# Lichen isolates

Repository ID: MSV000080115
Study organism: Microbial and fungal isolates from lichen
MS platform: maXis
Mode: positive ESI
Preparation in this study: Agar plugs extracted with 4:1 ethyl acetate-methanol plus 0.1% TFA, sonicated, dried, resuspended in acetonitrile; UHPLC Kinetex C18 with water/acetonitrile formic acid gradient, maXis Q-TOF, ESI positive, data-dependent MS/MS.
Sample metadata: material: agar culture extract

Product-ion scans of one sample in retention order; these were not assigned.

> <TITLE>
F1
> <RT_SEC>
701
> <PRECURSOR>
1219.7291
[1219.7279 49]
[625.3741 35]
[623.3611 70]
[622.3611 312]
[621.3575 1000]
[618.8461 46]
[618.3561 58]
[600.3697 43]

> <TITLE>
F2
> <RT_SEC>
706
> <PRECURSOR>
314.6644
[313.0645 672]
[312.6949 862]
[310.6639 707]
[308.6676 759]
[300.7775 672]
[297.1641 759]
[296.6737 983]
[292.1352 776]
[273.0173 621]
[251.0685 672]
[245.1372 707]
[227.9611 724]
[227.0484 931]
[212.1299 879]
[201.1135 793]
[171.1988 897]
[113.9437 1000]
[106.0955 776]

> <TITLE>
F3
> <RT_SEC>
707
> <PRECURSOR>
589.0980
[589.0931 482]
[587.2740 159]
[586.2648 216]
[582.3277 174]
[576.3273 156]
[574.3831 148]
[573.3702 251]
[572.3673 1000]
[571.0786 234]
[568.3218 234]
[564.3394 163]
[554.3536 335]
[550.3198 170]
[544.3601 150]
[506.2680 311]
[497.0514 178]
[429.0556 152]
[352.8507 145]
[331.0467 156]
[327.2228 172]
[314.6689 240]
[314.0385 167]
[313.0334 524]
[289.0298 196]
[273.0404 535]
[271.2375 200]
[261.0413 249]
[260.0643 189]
[259.0554 738]
[247.0589 370]
[245.0418 225]
[244.0365 170]
[243.0304 174]
[215.0356 145]
[189.0485 229]
[170.1856 181]

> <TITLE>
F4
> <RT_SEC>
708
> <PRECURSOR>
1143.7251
[574.3668 39]
[573.3670 257]
[572.3654 1000]
[556.3549 31]
[555.3569 55]
[554.3561 130]
[544.3838 71]
[536.3405 85]
[509.3339 34]
[455.2868 79]
[437.2733 42]
[419.2653 30]
[375.1900 42]
[357.1757 100]
[339.1617 40]
[299.2318 49]
[271.2376 50]
[270.1402 34]
[256.1261 69]

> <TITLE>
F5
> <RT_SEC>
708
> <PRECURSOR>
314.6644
[314.6663 1000]
[313.0332 517]
[311.1276 448]
[310.3522 402]
[306.6745 483]
[298.3184 506]
[293.1706 402]
[267.2668 448]
[265.2695 460]
[263.1408 564]
[249.1299 598]
[240.0924 483]
[211.0243 540]
[200.1214 448]
[197.1117 575]
[196.1043 437]
[106.0884 839]

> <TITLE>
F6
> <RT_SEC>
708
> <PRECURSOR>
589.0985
[589.0930 325]
[586.2577 303]
[582.3303 201]
[575.0836 233]
[573.3727 255]
[572.3662 624]
[555.3679 274]
[554.3525 379]
[550.3123 203]
[539.0656 249]
[529.0763 426]
[456.0512 198]
[451.0463 241]
[313.0305 417]
[303.0513 290]
[289.0309 347]
[287.0552 336]
[286.0343 206]
[285.0388 255]
[275.0490 439]
[273.0421 369]
[271.2331 463]
[259.0606 1000]
[253.2264 222]
[248.0636 236]
[247.0590 298]
[244.0405 190]
[243.0340 415]
[241.0476 249]
[229.0505 228]
[217.0482 249]
[216.0390 228]
[215.0363 201]
[189.0520 274]
[170.1918 471]
[159.1120 214]

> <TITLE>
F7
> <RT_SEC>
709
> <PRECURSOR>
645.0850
[645.0872 1000]
[630.0773 63]
[629.0724 190]
[628.0793 283]
[627.0753 973]
[609.0687 173]
[595.0523 81]
[586.0029 63]
[568.0618 109]
[567.0494 86]
[551.0576 90]
[545.0402 77]
[539.0645 86]
[535.0474 56]
[507.0307 137]
[480.0388 87]
[396.0418 70]
[387.0268 57]
[384.0450 69]
[380.0515 57]
[353.0463 56]
[338.2891 57]
[325.0311 68]
[324.0161 59]
[313.0442 100]
[312.0235 75]
[309.6619 66]
[299.0280 64]
[297.0400 135]
[296.0368 93]
[291.9996 60]
[286.0377 56]
[285.0434 69]
[259.0489 61]
[253.0152 64]
[236.8512 65]

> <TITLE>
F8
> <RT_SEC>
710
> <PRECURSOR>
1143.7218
[1039.1704 92]
[866.8481 83]
[646.0797 96]
[629.1085 83]
[616.3195 92]
[605.1152 92]
[595.3587 184]
[594.3416 195]
[575.3223 86]
[573.3638 274]
[572.7759 107]
[572.3649 1000]
[554.3524 211]
[545.0823 112]
[544.3651 154]
[536.3364 94]
[463.3029 94]
[455.2747 107]
[454.3078 86]
[437.2726 99]
[410.2634 88]
[381.2768 90]
[380.2787 86]
[375.1908 107]
[357.1807 149]
[344.1161 90]
[339.1702 162]
[321.1528 86]
[299.2267 81]
[294.1666 90]
[281.2110 81]
[274.1344 99]
[271.2251 88]
[256.1305 86]
[241.0569 116]
[201.1223 96]

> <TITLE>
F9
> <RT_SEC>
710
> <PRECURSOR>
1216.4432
[1173.6182 61]
[1162.8020 71]
[941.6979 82]
[874.3179 68]
[859.3461 59]
[755.8094 71]
[668.1603 71]
[661.4481 68]
[649.3398 59]
[629.0738 112]
[627.0684 66]
[606.0930 86]
[605.1445 59]
[605.0876 86]
[599.3127 73]
[597.3362 63]
[596.3530 155]
[595.3549 237]
[594.3452 1000]
[594.0378 63]
[593.7258 68]
[591.3389 58]
[590.0764 84]
[589.1000 140]
[588.0668 58]
[579.0520 58]
[552.2287 63]
[543.3315 58]
[470.1007 58]
[453.3072 91]
[420.2894 59]
[386.2675 89]
[304.0522 59]
[273.0374 64]
[245.0378 69]
[159.0878 61]

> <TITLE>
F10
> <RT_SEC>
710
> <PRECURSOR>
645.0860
[645.0839 1000]
[629.0717 182]
[628.0683 160]
[627.0739 969]
[622.6997 96]
[614.0632 90]
[609.0679 237]
[606.0601 118]
[602.5814 83]
[596.0424 107]
[595.0460 92]
[568.0677 149]
[567.0466 149]
[550.0535 300]
[539.0623 83]
[536.0179 105]
[511.0445 88]
[508.0337 149]
[501.6976 86]
[492.0350 83]
[465.0865 85]
[352.0159 94]
[351.0212 147]
[326.0217 88]
[325.0306 103]
[297.2604 103]
[297.0314 83]
[296.0306 140]
[283.0210 83]
[280.9940 127]
[280.0377 213]
[279.0290 86]
[275.0207 96]
[259.1429 129]
[255.0219 99]
[201.8850 83]

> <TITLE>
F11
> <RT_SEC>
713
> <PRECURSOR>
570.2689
[570.2676 1000]
[563.0941 45]
[555.3458 85]
[554.3543 98]
[545.8852 49]
[542.2654 50]
[542.0972 56]
[536.3409 90]
[495.0677 46]
[491.5577 48]
[490.0541 54]
[489.0457 47]
[476.0522 49]
[442.0459 45]
[437.3217 46]
[375.0564 55]
[317.0671 56]
[315.1315 45]
[299.2298 62]
[294.0978 50]
[284.2727 45]
[281.2472 50]
[281.2138 57]
[277.1348 63]
[271.2341 61]
[271.1492 54]
[270.1407 100]
[267.2079 45]
[243.1965 55]
[226.2094 49]
[205.0587 58]
[174.0333 50]
[170.1890 64]
[169.1321 46]
[159.1202 47]
[128.1130 53]

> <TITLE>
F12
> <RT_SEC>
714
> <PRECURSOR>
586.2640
[586.2617 255]
[584.2302 81]
[564.1998 77]
[563.1508 79]
[559.2806 88]
[541.0921 74]
[524.0248 75]
[520.9131 81]
[518.9662 74]
[511.0645 86]
[497.0632 74]
[485.0881 83]
[481.0505 135]
[433.2067 84]
[427.0781 74]
[415.1348 75]
[325.1594 75]
[314.0336 149]
[313.0327 138]
[306.1154 124]
[303.0469 124]
[275.0523 81]
[260.0636 81]
[259.1329 75]
[259.0597 1000]
[247.0591 280]
[244.0339 127]
[228.0361 97]
[216.0408 140]
[215.0316 113]
[189.1022 102]
[175.0773 86]
[119.8523 74]
[113.0574 101]
[98.1187 74]
[59.0533 101]

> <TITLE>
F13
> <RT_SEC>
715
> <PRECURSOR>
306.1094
[306.1079 1000]
[297.1367 50]
[286.0508 54]
[269.0820 51]
[256.9622 60]
[247.1137 45]
[231.8723 60]
[227.0275 53]
[226.1108 67]
[207.0629 44]
[205.0161 54]
[183.8676 69]
[149.9617 55]
[109.9220 44]
[59.9854 59]

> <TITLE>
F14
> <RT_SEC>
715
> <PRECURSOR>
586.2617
[586.2631 102]
[579.6500 45]
[567.7520 30]
[512.5390 38]
[497.0507 35]
[470.8124 47]
[428.1060 32]
[413.0654 30]
[307.1142 185]
[306.1078 1000]
[303.0462 32]
[285.1796 30]
[285.0317 37]
[284.1923 33]
[281.8217 31]
[275.0532 33]
[272.0349 31]
[270.1441 30]
[260.0648 64]
[259.0614 46]
[257.0356 35]
[248.0721 31]
[247.0633 30]
[225.1869 30]
[217.0484 32]
[216.0404 38]
[215.0289 38]
[184.0674 38]
[183.1074 45]
[170.0627 33]

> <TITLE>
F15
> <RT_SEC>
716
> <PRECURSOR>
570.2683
[570.2675 1000]
[568.2767 85]
[567.7410 62]
[567.2548 67]
[555.0941 57]
[552.3356 85]
[542.2632 96]
[536.3596 63]
[525.1055 59]
[521.2950 59]
[499.1727 73]
[491.9155 77]
[462.7114 79]
[455.0159 60]
[450.2058 57]
[437.0681 60]
[409.7752 71]
[381.7934 62]
[376.1444 67]
[366.1637 70]
[359.1858 67]
[345.8235 70]
[338.1605 62]
[315.1246 59]
[308.1992 74]
[307.2566 81]
[289.1392 65]
[285.1435 71]
[271.2393 125]
[266.1354 65]
[259.0636 74]
[241.1246 62]
[226.2155 77]
[224.1077 68]
[180.1034 71]
[170.1899 56]

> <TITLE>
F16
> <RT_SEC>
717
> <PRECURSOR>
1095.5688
[646.6962 61]
[567.2568 95]
[551.2913 80]
[550.2954 79]
[549.2855 413]
[548.2856 1000]
[548.1245 51]
[547.2755 64]
[520.2828 64]
[503.2668 109]
[450.2178 95]
[449.2133 209]
[386.2321 146]
[385.2210 221]
[385.1609 51]
[362.2032 130]
[350.1465 173]
[340.2096 54]
[332.1521 101]
[324.1698 54]
[323.1476 56]
[322.1585 93]
[318.1881 58]
[287.1627 61]
[286.1535 220]
[263.1316 83]
[259.1555 79]
[258.1585 54]
[255.7894 66]
[230.7946 49]
[199.1379 76]
[191.0808 50]
[159.0924 105]
[137.0774 51]
[136.0778 51]
[130.0646 54]

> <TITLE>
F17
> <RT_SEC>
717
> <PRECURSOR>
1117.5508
[848.8809 55]
[843.8896 39]
[842.9070 53]
[840.8627 41]
[800.6440 42]
[577.2471 52]
[575.2700 44]
[574.7393 40]
[572.2665 102]
[572.1037 43]
[571.2700 349]
[570.2642 1000]
[569.2509 40]
[568.7856 48]
[568.7524 40]
[567.7582 106]
[567.2533 139]
[567.1539 44]
[552.3403 43]
[548.2876 52]
[476.0437 44]
[422.2252 44]
[421.9553 42]
[421.8408 38]
[384.8250 36]
[365.8020 44]
[350.1489 45]
[340.3564 55]
[170.0991 37]

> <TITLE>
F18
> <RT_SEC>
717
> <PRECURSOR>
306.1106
[306.1096 1000]
[304.2913 17]
[300.0979 14]
[292.2679 18]
[291.9311 12]
[287.0412 13]
[286.8962 17]
[280.2202 16]
[280.0936 13]
[273.2409 17]
[272.2089 15]
[263.8997 17]
[259.2067 15]
[259.0593 14]
[254.0321 15]
[253.0693 14]
[249.1421 14]
[247.0699 13]
[224.9331 12]
[222.0025 18]
[202.0856 13]
[190.8607 12]
[187.0034 15]
[145.1219 15]
[141.1360 13]
[95.9640 14]
[57.0832 15]

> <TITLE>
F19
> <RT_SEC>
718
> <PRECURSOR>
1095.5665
[646.7415 87]
[567.2723 54]
[551.2741 84]
[550.3143 104]
[550.2789 82]
[549.2893 265]
[548.2838 1000]
[548.0731 54]
[528.2387 60]
[521.2921 124]
[520.2958 113]
[504.2695 54]
[503.2543 79]
[450.2251 77]
[449.2192 300]
[385.2208 326]
[368.1922 74]
[363.2105 105]
[362.2059 119]
[351.1494 118]
[350.1478 168]
[350.0371 61]
[333.1757 60]
[332.1590 56]
[322.1553 109]
[298.2974 65]
[286.1563 125]
[263.1372 96]
[259.1615 64]
[258.1626 210]
[241.8980 64]
[241.1400 57]
[225.8056 61]
[159.0927 113]
[136.0757 77]
[62.0719 54]

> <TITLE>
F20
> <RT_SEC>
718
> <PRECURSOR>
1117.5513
[890.2250 45]
[840.8913 41]
[592.2628 40]
[576.7497 59]
[576.2320 37]
[574.7018 52]
[573.3610 39]
[573.2657 79]
[572.6082 39]
[572.2710 147]
[571.2722 426]
[570.2671 1000]
[570.1724 48]
[570.0060 74]
[569.2673 63]
[568.2534 39]
[567.7700 58]
[567.7275 66]
[567.2612 84]
[566.8552 52]
[556.0838 42]
[547.2533 39]
[545.7365 45]
[514.2255 42]
[474.9759 43]
[456.4434 47]
[350.1488 40]
[347.1980 51]
[289.7486 48]
[250.9707 40]
[226.9615 43]
[187.8099 51]

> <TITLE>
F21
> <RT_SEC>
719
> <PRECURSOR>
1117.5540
[842.9069 36]
[621.3491 37]
[576.2672 37]
[574.6534 34]
[572.2640 102]
[571.2711 318]
[570.7762 34]
[570.2666 1000]
[568.8711 37]
[568.7382 40]
[568.2509 40]
[567.7629 52]
[567.2619 50]
[547.2695 42]
[495.7058 44]
[429.9529 33]
[416.6896 46]
[396.3498 36]
[395.0710 38]
[386.2279 55]
[385.2468 33]
[376.7970 35]
[375.4306 34]
[351.1552 42]
[348.9024 46]
[320.3432 35]
[146.9981 33]

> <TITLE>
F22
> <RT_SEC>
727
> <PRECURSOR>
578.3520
[578.3497 1000]
[576.0912 67]
[565.3692 62]
[561.4014 61]
[560.3443 112]
[555.3856 62]
[551.3481 80]
[550.3575 117]
[534.3184 170]
[526.5530 65]
[516.3135 59]
[509.3590 68]
[507.2993 64]
[490.5487 64]
[483.5559 76]
[465.3702 65]
[459.5407 86]
[389.2344 62]
[366.0994 79]
[363.1692 58]
[363.1047 64]
[352.0738 68]
[346.3683 80]
[298.1398 79]
[297.1337 61]
[247.0640 68]
[242.0592 71]
[233.0287 82]
[211.9419 65]
[184.8922 67]
[174.0546 58]
[170.1820 74]
[170.0656 77]
[152.0751 85]
[143.8804 64]
[97.0905 67]

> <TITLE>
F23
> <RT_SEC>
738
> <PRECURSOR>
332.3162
[332.3145 1000]
[330.3371 25]
[330.2998 35]
[330.1996 33]
[323.3495 25]
[322.0194 27]
[319.6736 32]
[315.2091 29]
[314.3104 29]
[314.0300 33]
[313.8678 29]
[313.0256 27]
[311.8190 29]
[300.1461 29]
[287.9320 29]
[285.2983 57]
[284.2970 164]
[284.1485 27]
[279.0452 38]
[277.2196 28]
[275.9651 31]
[252.0374 29]
[247.1730 33]
[229.0019 29]
[222.2664 28]
[222.2278 38]
[217.0160 31]
[202.1082 29]
[175.0772 37]
[174.0622 31]
[172.9427 42]
[169.2020 35]
[162.1345 30]
[154.9724 27]
[122.0785 27]

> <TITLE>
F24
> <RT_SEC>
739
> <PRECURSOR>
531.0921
[516.0845 54]
[515.0699 161]
[514.0809 249]
[513.0800 1000]
[512.0513 94]
[487.0875 53]
[486.0905 112]
[485.0858 216]
[471.0660 156]
[470.0989 53]
[470.0576 92]
[469.0711 89]
[468.0834 123]
[467.0794 146]
[467.0386 54]
[454.0657 59]
[453.0590 91]
[441.1007 106]
[439.0882 114]
[425.0679 58]
[423.0063 77]
[399.9277 54]
[376.1479 64]
[360.8245 58]
[315.8031 64]
[299.0490 99]
[283.0592 53]
[273.0712 99]
[272.0567 129]
[269.0448 56]
[240.0501 56]
[232.0261 54]
[231.0226 194]
[227.9519 82]
[203.0343 57]
[44.9489 52]

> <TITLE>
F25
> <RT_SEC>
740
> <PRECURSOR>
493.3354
[493.3373 1000]
[491.8184 21]
[491.3173 279]
[489.2704 18]
[484.3259 22]
[478.3139 20]
[478.1913 19]
[477.3169 23]
[476.3067 43]
[475.1582 28]
[474.3083 21]
[468.9443 18]
[437.2220 18]
[435.2973 18]
[433.3478 24]
[421.7018 27]
[396.6985 21]
[396.3498 19]
[394.7545 19]
[373.4048 20]
[361.0970 25]
[322.0625 20]
[321.2558 24]
[292.1292 22]
[284.1252 23]
[275.1129 20]
[265.1258 32]
[264.1326 64]
[251.7849 19]
[247.0995 24]
[244.7977 20]
[231.9905 19]
[208.9648 18]
[193.0591 49]
[165.0621 21]
[152.0298 32]

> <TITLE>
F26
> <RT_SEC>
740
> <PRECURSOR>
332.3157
[332.3144 1000]
[326.9601 52]
[313.8857 47]
[313.7658 63]
[310.1240 66]
[299.0783 45]
[297.3014 45]
[295.7865 63]
[285.3275 68]
[285.2934 44]
[285.1964 48]
[284.2950 341]
[271.0706 62]
[270.2782 64]
[268.1979 52]
[259.1010 50]
[248.9286 48]
[229.0954 66]
[212.0575 63]
[197.0864 50]
[195.1048 59]
[165.1082 50]
[165.0238 45]
[121.1063 57]

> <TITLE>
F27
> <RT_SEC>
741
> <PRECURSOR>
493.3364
[493.3347 1000]
[491.3215 147]
[490.8151 9]
[476.3093 23]
[463.3968 8]
[455.1222 8]
[453.6840 11]
[434.3165 11]
[424.2603 9]
[415.9466 8]
[410.8115 8]
[410.7429 9]
[389.9922 8]
[361.7934 8]
[361.6646 9]
[353.2695 15]
[324.2619 13]
[323.2639 11]
[322.8704 10]
[319.0374 9]
[305.0314 9]
[291.1870 9]
[264.1306 50]
[264.0939 8]
[263.8352 9]
[247.1086 8]
[225.1213 8]
[213.1168 11]
[212.1677 8]
[207.1734 10]
[198.0712 9]
[194.0627 14]
[193.0559 58]
[165.0602 9]
[152.0274 16]
[119.0541 9]

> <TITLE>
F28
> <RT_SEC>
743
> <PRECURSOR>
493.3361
[493.3345 1000]
[491.3862 25]
[491.3188 182]
[491.1788 17]
[477.3065 15]
[476.3082 25]
[475.3137 24]
[454.8718 19]
[441.7661 18]
[439.1721 20]
[434.3065 25]
[434.2310 16]
[421.7655 22]
[419.1433 15]
[406.7553 15]
[399.2558 15]
[391.2038 17]
[372.0755 18]
[353.6624 18]
[353.2284 17]
[330.7753 17]
[323.2711 16]
[314.2138 18]
[305.6957 15]
[304.3158 19]
[265.1349 25]
[264.1306 154]
[262.9018 15]
[254.9785 20]
[247.1045 32]
[240.0627 20]
[211.0647 17]
[193.0590 41]
[170.0628 18]
[127.0857 20]
[106.9542 16]

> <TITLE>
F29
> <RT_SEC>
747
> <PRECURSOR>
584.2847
[584.2797 1000]
[581.7877 56]
[570.5323 50]
[568.7985 69]
[536.0242 60]
[534.6105 53]
[513.2094 90]
[509.2268 55]
[507.4901 87]
[481.3376 55]
[473.0726 81]
[471.7186 66]
[470.0385 60]
[469.2190 56]
[457.2123 55]
[452.2086 57]
[408.8763 52]
[397.9433 56]
[397.0147 59]
[395.8418 53]
[394.2357 64]
[370.2048 62]
[348.0692 52]
[342.0540 67]
[299.0534 52]
[283.1826 62]
[279.1677 56]
[249.1101 60]
[239.1285 57]
[235.1442 64]
[229.0075 67]
[225.9666 53]
[215.0177 49]
[197.0049 63]
[136.0723 69]
[127.9191 49]

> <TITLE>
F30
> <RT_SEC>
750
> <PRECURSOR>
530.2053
[530.2059 1000]
[527.7948 50]
[513.1201 31]
[511.0663 35]
[488.7287 34]
[487.1504 35]
[481.2031 31]
[468.2374 65]
[462.5140 44]
[436.4688 48]
[432.2295 34]
[426.1354 32]
[409.1064 34]
[407.9036 35]
[395.9929 40]
[359.2307 40]
[359.0271 37]
[357.1552 38]
[337.2678 37]
[337.1033 42]
[324.1874 37]
[292.0968 91]
[267.1492 40]
[263.9901 32]
[255.0481 42]
[253.7339 33]
[240.2289 44]
[239.1104 35]
[238.1420 43]
[238.1177 63]
[222.1210 32]
[200.0957 33]
[176.9943 31]
[147.0197 40]
[123.0524 44]
[105.0341 37]

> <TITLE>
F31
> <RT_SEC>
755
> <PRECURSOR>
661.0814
[661.0820 1000]
[659.4916 56]
[630.2570 55]
[598.2460 63]
[575.0892 74]
[567.5717 56]
[543.0666 75]
[519.0713 52]
[517.0870 56]
[511.0337 91]
[495.1437 66]
[454.1168 64]
[450.3456 57]
[399.0413 52]
[353.0205 58]
[325.6590 60]
[325.0340 198]
[324.0089 56]
[319.0514 75]
[303.0500 56]
[301.0921 69]
[300.9989 58]
[299.2679 51]
[285.7348 62]
[285.0186 51]
[283.0195 51]
[271.0241 52]
[261.0306 55]
[260.0440 54]
[218.0226 116]
[213.0123 51]
[176.0850 51]
[173.0739 51]
[155.9678 54]
[141.0676 64]
[60.0548 56]

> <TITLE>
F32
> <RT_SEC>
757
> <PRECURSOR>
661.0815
[661.0793 1000]
[659.4425 57]
[630.7015 64]
[629.0781 66]
[609.0329 52]
[597.6909 53]
[593.0433 57]
[582.0344 54]
[581.0552 59]
[551.0690 53]
[543.0613 68]
[540.1440 59]
[511.0461 83]
[467.2910 64]
[438.2008 54]
[399.0208 54]
[325.0290 171]
[324.0222 68]
[323.0350 56]
[320.9814 63]
[320.0472 53]
[310.0646 56]
[310.0330 56]
[305.0488 54]
[302.0286 106]
[301.0269 89]
[293.0038 95]
[291.0502 59]
[285.0397 53]
[283.0060 58]
[272.0285 56]
[262.2535 57]
[253.0056 56]
[231.0246 61]
[132.0538 67]
[113.9417 54]

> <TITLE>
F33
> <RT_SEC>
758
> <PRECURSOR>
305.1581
[305.1555 1000]
[303.0983 66]
[303.0515 166]
[293.0137 62]
[289.1833 67]
[287.0583 59]
[271.0287 69]
[259.8193 72]
[257.0261 59]
[243.0297 112]
[219.0294 79]
[218.0937 79]
[215.0274 71]
[214.9046 74]
[199.1034 57]
[191.1139 84]
[188.0747 77]
[187.1423 59]
[187.0401 130]
[183.8731 69]
[163.9084 62]
[132.0538 61]
[52.9649 74]

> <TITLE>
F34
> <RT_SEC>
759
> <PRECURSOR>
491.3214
[491.3214 1000]
[474.3172 78]
[474.2825 70]
[465.0092 92]
[461.0818 86]
[452.3454 76]
[451.0848 84]
[437.7926 84]
[437.0350 80]
[435.9829 86]
[435.4470 74]
[434.1936 90]
[417.7143 72]
[411.8449 90]
[409.8600 80]
[409.1190 110]
[404.9950 94]
[374.9797 84]
[365.0640 72]
[325.1767 54]
[311.1976 84]
[291.0444 92]
[264.1291 72]
[231.1032 100]
[220.9363 76]
[193.0531 82]
[193.0226 94]
[184.0729 76]
[174.0282 92]
[159.0501 104]
[136.9377 72]
[109.0744 118]
[100.0743 74]

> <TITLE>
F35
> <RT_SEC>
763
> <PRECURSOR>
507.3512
[507.3492 1000]
[505.3281 181]
[492.3131 47]
[491.3195 84]
[489.3498 85]
[488.3201 49]
[475.2842 48]
[475.0586 55]
[467.2238 52]
[466.2422 55]
[465.2260 178]
[463.5081 47]
[462.6943 63]
[439.9314 61]
[437.8674 61]
[437.2305 45]
[433.1946 51]
[413.3082 57]
[411.4773 63]
[403.1705 53]
[395.2333 51]
[337.2755 48]
[334.2084 45]
[292.3224 49]
[288.1417 49]
[279.1563 46]
[278.1461 101]
[270.7955 46]
[262.1310 52]
[252.0882 53]
[239.1104 55]
[221.1286 45]
[193.0574 60]
[165.0622 57]
[154.0399 47]
[152.0333 54]

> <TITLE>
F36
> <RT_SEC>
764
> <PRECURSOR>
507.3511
[507.3493 1000]
[505.3312 117]
[505.2473 27]
[504.8413 34]
[504.4300 28]
[491.3236 43]
[490.3252 57]
[490.1389 30]
[486.9319 32]
[466.2181 28]
[466.1126 28]
[465.2220 56]
[453.1928 30]
[432.7810 32]
[419.4820 28]
[406.6754 35]
[397.0282 30]
[393.2184 31]
[377.8298 37]
[355.9421 30]
[337.2795 52]
[299.1992 41]
[279.1648 37]
[278.1461 158]
[275.1265 39]
[268.9551 28]
[262.1603 33]
[257.1286 33]
[250.2559 29]
[247.0922 35]
[239.2468 29]
[211.0627 31]
[193.0537 61]
[158.0178 29]
[117.0109 33]
[97.9140 28]

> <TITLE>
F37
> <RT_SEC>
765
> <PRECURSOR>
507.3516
[507.3518 1000]
[505.3333 156]
[496.8288 31]
[491.3180 32]
[490.3287 48]
[489.3530 38]
[487.2970 27]
[486.1641 28]
[468.1872 28]
[465.2934 30]
[465.2299 47]
[463.7834 35]
[449.7087 33]
[448.3085 27]
[439.5317 28]
[436.2498 30]
[424.7985 27]
[401.8218 27]
[390.8504 29]
[375.9832 27]
[360.8256 27]
[337.2810 52]
[333.0495 29]
[315.9916 32]
[280.1577 33]
[279.1531 54]
[278.1446 112]
[263.1154 26]
[242.2917 27]
[241.0788 29]
[218.1294 26]
[207.0621 28]
[193.0608 28]
[151.9550 26]
[151.0046 33]
[121.9536 29]

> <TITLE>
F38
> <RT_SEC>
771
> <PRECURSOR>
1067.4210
[547.2075 84]
[546.2061 374]
[545.2046 1000]
[309.0908 45]
[308.0877 315]
[260.1018 58]

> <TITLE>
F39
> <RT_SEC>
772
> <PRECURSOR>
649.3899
[649.3881 1000]
[647.4456 28]
[637.3617 29]
[632.3621 52]
[631.3823 91]
[623.3801 28]
[622.4303 31]
[622.3859 81]
[621.3945 58]
[620.3763 33]
[619.3729 58]
[619.0197 26]
[614.3589 27]
[606.3419 33]
[605.3658 39]
[604.3656 53]
[603.3582 27]
[592.9317 27]
[589.3820 27]
[587.3570 40]
[582.0966 27]
[575.3589 29]
[574.3769 32]
[555.4179 26]
[546.2252 35]
[489.3411 27]
[434.3926 33]
[424.1846 26]
[352.2602 26]
[338.1497 27]
[299.2780 31]
[289.7860 29]
[276.1373 27]
[256.1270 27]
[255.2518 27]
[209.8952 33]

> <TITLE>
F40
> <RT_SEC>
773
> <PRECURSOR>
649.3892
[649.3888 1000]
[646.3525 22]
[632.4081 28]
[632.3688 42]
[631.3793 90]
[624.4108 22]
[621.3873 45]
[620.4916 23]
[619.8968 29]
[619.3822 30]
[605.3578 68]
[605.1785 25]
[603.3759 24]
[598.0414 34]
[587.3591 28]
[570.3441 23]
[560.3966 22]
[522.3347 32]
[510.7657 24]
[504.1972 22]
[489.4161 21]
[444.8379 27]
[437.2039 24]
[424.1767 24]
[403.2627 21]
[385.2119 21]
[380.1466 24]
[341.8270 20]
[319.1868 30]
[309.1786 21]
[308.1610 22]
[259.0500 20]
[250.8070 28]
[238.1295 22]
[204.1451 21]
[190.8471 21]
